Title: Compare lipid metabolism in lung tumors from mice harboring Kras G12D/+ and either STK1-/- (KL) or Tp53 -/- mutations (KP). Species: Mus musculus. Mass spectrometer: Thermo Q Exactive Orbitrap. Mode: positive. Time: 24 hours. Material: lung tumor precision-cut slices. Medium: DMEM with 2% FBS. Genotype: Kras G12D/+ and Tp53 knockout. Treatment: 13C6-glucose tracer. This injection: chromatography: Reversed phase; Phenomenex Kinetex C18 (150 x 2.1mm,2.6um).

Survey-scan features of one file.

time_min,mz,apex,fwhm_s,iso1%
10.11,862.624,1.7e6,7,52
10.11,1540.834,8.4e5,6,79
10.11,774.564,6.0e5,17,36
10.13,668.634,1.9e6,59,-
10.13,899.710,1.3e6,84,-
10.13,580.433,1.1e6,6,33
10.17,697.511,9.2e5,6,40
10.17,694.501,8.7e5,6,42
10.20,749.543,2.1e6,5,42
10.21,522.472,4.8e6,7,31
10.21,772.548,1.3e6,9,42
10.23,606.449,2.2e6,6,38
10.23,609.459,8.1e5,6,33
10.23,1169.715,6.9e5,5,70
10.26,1156.738,1.2e6,5,66
10.26,1178.720,6.0e5,5,63
10.26,651.495,1.5e6,4,41
10.26,646.540,1.4e6,5,43
10.26,1153.719,6.5e5,5,77
10.27,988.941,8.6e5,13,-
10.28,564.402,6.8e5,6,37
10.33,547.471,1.7e6,9,38
10.34,884.543,5.0e6,5,53
10.34,800.532,1.4e6,5,48
10.34,855.525,1.4e6,5,50
10.34,817.560,9.0e5,6,56
10.35,849.506,4.4e6,5,48
10.35,536.467,2.8e6,6,34
10.35,889.498,2.1e6,6,58
10.35,867.517,1.9e6,6,56
10.35,890.563,1.8e6,6,46
10.35,831.495,1.4e6,5,57
10.35,895.518,9.2e5,6,44
10.35,873.537,7.6e5,5,-
10.35,822.514,6.8e5,5,-
10.36,659.505,6.6e5,5,51
10.37,580.514,4.4e6,7,34
10.37,653.485,2.2e6,6,48
10.37,650.475,1.4e6,6,37
10.37,989.944,6.3e5,13,-
10.37,663.519,6.2e5,5,45
10.37,657.498,6.0e5,5,63
10.38,772.548,2.3e6,6,48
10.38,825.506,1.9e6,5,49
10.38,860.543,1.7e6,5,50
10.38,758.599,9.5e5,5,45
10.38,865.499,9.2e5,6,56
10.38,843.518,9.0e5,5,54
10.38,866.563,6.2e5,5,52
10.38,831.526,6.1e5,5,48
10.39,752.507,3.0e6,6,-
10.39,590.480,6.9e5,5,33
10.39,850.541,6.0e5,8,53
10.40,801.506,4.0e6,5,50
10.40,836.543,2.9e6,6,51
10.40,819.517,1.8e6,5,47
10.40,783.495,1.4e6,5,56
10.40,585.240,1.3e6,5,28
10.40,842.563,9.6e5,6,41
10.40,786.574,7.4e5,7,45
10.40,847.518,6.2e5,5,51
10.40,825.536,5.9e5,5,-
10.40,841.498,2.2e6,5,50
10.40,807.526,1.2e6,6,47
10.42,547.519,1.5e6,5,35
10.43,753.508,1.5e6,10,40
10.43,992.739,1.0e6,8,62
10.44,793.499,6.4e5,6,47
10.45,788.543,6.6e5,12,51
10.46,729.543,2.1e6,5,37
10.46,734.499,1.5e6,5,43
10.46,635.474,1.4e6,6,42
10.46,934.640,1.3e6,5,58
10.47,632.464,2.4e6,6,39
10.47,673.527,8.7e5,6,41
10.48,874.544,1.9e6,6,48
10.48,857.517,1.4e6,5,44
10.48,767.483,1.3e6,6,43
10.48,600.497,8.2e5,6,42
10.48,639.488,6.2e5,5,43
10.49,573.487,5.1e6,7,39
10.49,597.487,3.0e6,6,41
10.49,762.527,2.8e6,6,41
10.49,725.512,2.0e6,11,38
10.49,745.501,1.3e6,6,47
10.49,576.497,1.0e6,7,-
10.49,819.499,8.3e5,5,-
10.49,879.499,8.2e5,5,42
10.50,748.548,2.9e6,7,44
10.50,776.748,7.3e5,28,-
10.51,715.654,9.8e5,27,46
10.51,905.756,7.8e5,65,60
10.52,851.522,6.8e5,5,48
10.53,638.556,2.7e6,7,38
10.53,924.559,5.9e5,5,52
10.53,673.589,7.6e5,19,-
10.54,876.559,1.6e6,5,49
10.54,859.533,1.1e6,6,-
10.54,903.569,9.9e5,6,-
10.54,669.637,9.1e5,27,-
10.54,879.569,8.2e5,5,45
10.54,862.541,6.8e5,5,31
10.54,881.516,6.6e5,5,49
10.55,536.515,7.8e5,5,47
10.55,678.507,7.0e5,4,-
10.55,540.529,6.1e5,5,57
10.56,523.472,6.0e6,5,38
10.56,526.482,2.7e6,5,34
10.56,712.512,1.4e6,5,42
10.56,717.467,9.9e5,5,40
10.56,695.485,9.9e5,5,38
10.56,534.509,8.2e5,5,48
10.56,544.542,6.8e5,4,45
10.56,718.531,6.4e5,5,38
10.56,532.502,6.0e5,5,-
10.57,538.522,7.9e5,5,40
10.58,860.542,1.3e6,6,49
10.58,671.503,6.6e5,5,55
10.59,623.385,1.7e6,5,39
10.59,814.543,1.6e6,5,40
10.59,621.376,7.7e5,5,36
10.59,786.527,7.1e5,5,52
10.60,720.517,1.2e6,5,44
10.60,759.495,8.6e5,5,52
10.60,723.527,7.2e5,5,51
10.61,777.506,1.9e6,5,26
10.61,836.543,1.3e6,6,56
10.61,817.499,1.1e6,5,44
10.61,647.503,1.0e6,5,44
10.61,831.499,7.9e5,6,42
10.61,843.515,7.7e5,12,50
10.61,783.524,6.4e5,5,43
10.62,812.543,2.4e6,6,41
10.62,826.543,1.6e6,6,52
10.62,795.517,1.4e6,6,46
10.63,809.517,2.0e6,6,37
10.63,825.693,1.9e6,24,58
10.63,775.454,6.6e5,5,83
10.63,769.500,6.4e5,9,-
10.64,700.490,1.5e6,6,36
10.64,703.500,1.1e6,5,41
10.64,781.532,8.7e5,14,-
10.64,711.495,8.4e5,4,43
10.64,818.564,5.8e5,6,40
10.65,771.516,3.5e6,5,45
10.65,793.498,2.2e6,5,45
10.65,696.598,1.4e6,8,43
10.65,729.505,6.7e5,5,49
10.66,747.516,7.8e5,5,45
10.66,932.594,6.0e5,6,47
10.66,794.562,5.9e5,4,45
10.67,952.574,6.9e5,6,50
10.68,685.520,6.2e5,7,69
10.69,679.500,4.2e6,8,38
10.69,676.490,3.9e6,8,41
10.69,743.482,2.2e6,4,39
10.69,908.594,1.7e6,5,-
10.69,884.594,1.0e6,5,-
10.69,561.527,8.3e5,6,-
10.69,749.502,6.2e5,5,-
10.70,564.537,1.4e6,6,45
10.70,560.524,1.3e6,6,-
10.71,857.547,3.2e6,7,45
10.71,778.522,2.4e6,17,-
10.71,667.500,9.4e5,5,39
10.71,566.544,9.3e5,6,35
10.71,558.517,8.2e5,6,-
10.72,721.500,5.9e6,6,39
10.72,905.513,3.4e6,4,49
10.72,803.521,3.0e6,6,38
10.72,562.530,1.6e6,6,45
10.72,766.521,1.5e6,6,40
10.72,727.521,1.5e6,6,41
10.72,821.531,1.5e6,6,51
10.72,785.510,1.4e6,5,55
10.72,771.552,1.2e6,5,42
10.72,908.523,8.8e5,5,41
10.72,844.579,7.9e5,9,48
10.72,754.579,6.9e5,6,56
10.72,559.520,6.3e5,6,-
10.72,1766.055,6.2e5,4,81
10.73,612.592,4.7e6,26,-
10.73,909.588,2.9e6,5,46
10.73,744.547,2.4e6,6,39
10.73,838.559,2.2e6,9,48
10.73,892.563,1.5e6,5,42
10.73,809.541,1.1e6,6,39
10.73,741.537,9.9e5,5,-
10.73,634.539,9.2e5,9,46
10.73,877.795,8.6e5,42,-
10.73,664.490,8.3e5,5,30
10.73,753.516,8.0e5,7,-
10.73,724.510,5.8e5,5,-
10.74,749.541,6.4e5,4,-
10.75,746.532,1.5e6,6,42
10.75,807.548,1.2e6,7,-
10.75,885.809,9.8e5,38,39
10.75,753.573,9.5e5,5,-
10.75,750.564,9.3e5,5,-
10.75,636.546,9.2e5,6,43
